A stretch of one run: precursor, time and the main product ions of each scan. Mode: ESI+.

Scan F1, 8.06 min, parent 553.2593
123.0423:4 124.0454:4 195.0982:3 209.0764:3 211.0939:4 309.1688:4 419.1864:4 550.6338:14 551.2818:4 553.2559:100

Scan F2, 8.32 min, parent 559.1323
109.1006:6 123.0393:11 195.0996:8 197.0802:5 225.0627:7 237.1110:10 279.1541:6 295.1541:8 556.3608:6 559.1313:100

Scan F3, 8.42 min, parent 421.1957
165.0465:5 166.0909:2 193.0835:4 207.0583:2 223.0969:4 336.0930:2 361.2736:2 391.1507:4 393.2061:15 421.1956:100

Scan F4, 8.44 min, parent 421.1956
137.0565:6 177.0909:7 179.0691:13 249.1144:6 295.1561:8 363.1803:6 393.2004:17 419.2723:8 419.3138:11 421.1943:100

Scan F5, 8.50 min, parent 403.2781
121.0998:5 123.0423:7 123.0793:6 139.0734:6 164.0404:41 165.0477:100 166.0490:7 167.0447:4 197.0776:4 403.2804:75

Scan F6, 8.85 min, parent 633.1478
166.0907:6 181.0838:7 193.0810:6 197.0801:10 198.0801:6 223.0947:6 255.1206:7 329.1558:8 501.2704:6 633.1462:100

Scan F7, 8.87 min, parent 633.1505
123.0394:5 179.0702:4 184.8905:3 195.1031:6 255.1293:4 283.1141:5 357.0683:5 361.0321:4 373.1028:4 633.1521:100

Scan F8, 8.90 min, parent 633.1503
123.0427:5 181.0840:3 195.0997:6 197.0761:3 237.1096:3 295.1192:3 311.1508:3 357.0746:4 369.1543:3 633.1488:100

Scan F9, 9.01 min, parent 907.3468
191.0722:2 197.0792:2 265.1054:2 281.1366:2 341.2088:2 907.3502:100

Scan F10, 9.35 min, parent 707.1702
123.0424:4 177.0900:3 181.0856:3 197.0781:3 237.1074:3 253.1383:4 255.1219:5 295.1558:3 705.5375:3 707.1688:100

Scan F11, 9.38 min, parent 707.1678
123.0410:6 209.0794:2 223.0616:2 311.1423:3 355.0725:4 356.0665:3 357.0739:3 358.0639:2 361.0260:3 707.1691:100

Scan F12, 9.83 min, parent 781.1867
137.0585:4 181.0844:4 197.0775:4 237.1095:4 251.1271:4 355.0733:7 356.0720:4 357.0661:6 381.1907:4 781.1873:100

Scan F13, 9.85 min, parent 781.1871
137.0556:10 179.0702:7 197.0788:6 209.0782:8 235.1308:6 237.1072:9 295.1492:10 356.0727:11 437.2103:6 781.1894:100

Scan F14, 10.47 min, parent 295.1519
123.0407:16 179.0680:94 180.0715:11 195.0995:19 235.0970:20 237.1098:100 238.1131:15 293.1418:9 293.1702:8 295.1505:21

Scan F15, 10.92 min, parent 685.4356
123.0413:4 137.0583:2 179.0673:2 181.0825:3 197.0776:2 209.0760:2 267.1230:2 295.1515:2 323.1458:3 685.4365:100

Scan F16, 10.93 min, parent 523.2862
123.0414:100 195.1007:70 209.0793:56 223.0956:48 235.1307:50 237.1082:86 279.1197:47 295.1524:52 353.2001:51 523.2841:72

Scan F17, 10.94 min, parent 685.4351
123.0394:2 158.9643:2 181.0831:3 197.0785:2 237.1094:3 295.1512:2 311.1462:2 369.1918:2 381.1894:2 685.4352:100

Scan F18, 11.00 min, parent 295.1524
90.9760:11 123.0423:10 179.0691:95 195.0987:15 223.0953:7 235.0926:19 237.1101:100 238.1159:8 293.1406:8 295.1523:17

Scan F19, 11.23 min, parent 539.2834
123.0412:7 181.0833:5 195.0976:5 235.1313:5 237.1092:7 281.2970:13 282.2795:100 283.2815:18 295.1529:7 299.3064:22

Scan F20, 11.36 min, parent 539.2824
123.0411:13 193.0835:8 195.0992:9 235.1304:8 237.1104:14 251.1241:9 281.2955:18 282.2798:100 283.2827:16 299.3043:18

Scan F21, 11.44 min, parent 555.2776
123.0412:86 137.0571:53 181.0828:76 195.0990:48 197.0795:42 209.0764:53 223.0924:42 237.1099:100 295.1534:62 311.1473:42

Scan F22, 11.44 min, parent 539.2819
123.0411:24 181.0844:22 195.0974:16 237.1110:36 281.2976:20 282.2802:100 283.2803:15 295.1538:19 299.3042:18 539.2804:21

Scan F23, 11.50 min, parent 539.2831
123.0410:43 181.0836:51 195.0992:49 235.1313:28 237.1099:52 251.1260:26 282.2808:100 295.1521:39 537.2554:34 539.2827:31

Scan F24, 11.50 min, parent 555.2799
123.0416:100 137.0561:40 179.0683:50 181.0845:56 195.0993:81 197.0781:37 221.1144:40 237.1103:79 295.1529:64 552.6359:42

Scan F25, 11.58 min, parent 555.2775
123.0414:64 179.0679:37 181.0828:82 195.0989:51 237.1106:100 251.1274:57 295.1508:71 552.6357:56 553.2917:47 555.2852:41

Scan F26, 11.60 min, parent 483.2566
123.0412:57 181.0841:45 195.1004:36 209.0790:35 223.0971:29 235.1313:34 237.1105:100 251.1258:32 295.1517:54 483.2603:35

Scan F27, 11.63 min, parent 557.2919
123.0412:100 137.0577:43 179.0689:33 181.0847:59 195.1000:66 226.9502:34 237.1092:75 295.1537:54 311.1459:37 557.2936:38

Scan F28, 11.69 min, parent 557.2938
123.0425:100 137.0575:79 181.0828:74 195.0981:76 211.0934:45 223.0938:42 235.1308:59 237.1106:85 295.1516:65 311.1442:56

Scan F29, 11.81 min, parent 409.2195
123.0419:52 179.0686:64 179.1029:24 193.0842:21 195.0983:38 223.0946:46 237.1089:100 351.1766:41 407.2061:28 409.2227:59

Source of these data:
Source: Ceratotherium simum simum
MS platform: maXis
Preparation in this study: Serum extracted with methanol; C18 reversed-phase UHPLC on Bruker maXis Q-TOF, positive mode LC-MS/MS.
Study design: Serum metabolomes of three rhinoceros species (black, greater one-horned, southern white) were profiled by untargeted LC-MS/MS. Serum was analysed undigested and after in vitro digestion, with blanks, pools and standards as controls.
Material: serum
Treatment: digested
Extract: methanol
Data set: SD Zoo - Rhino serum - 2020
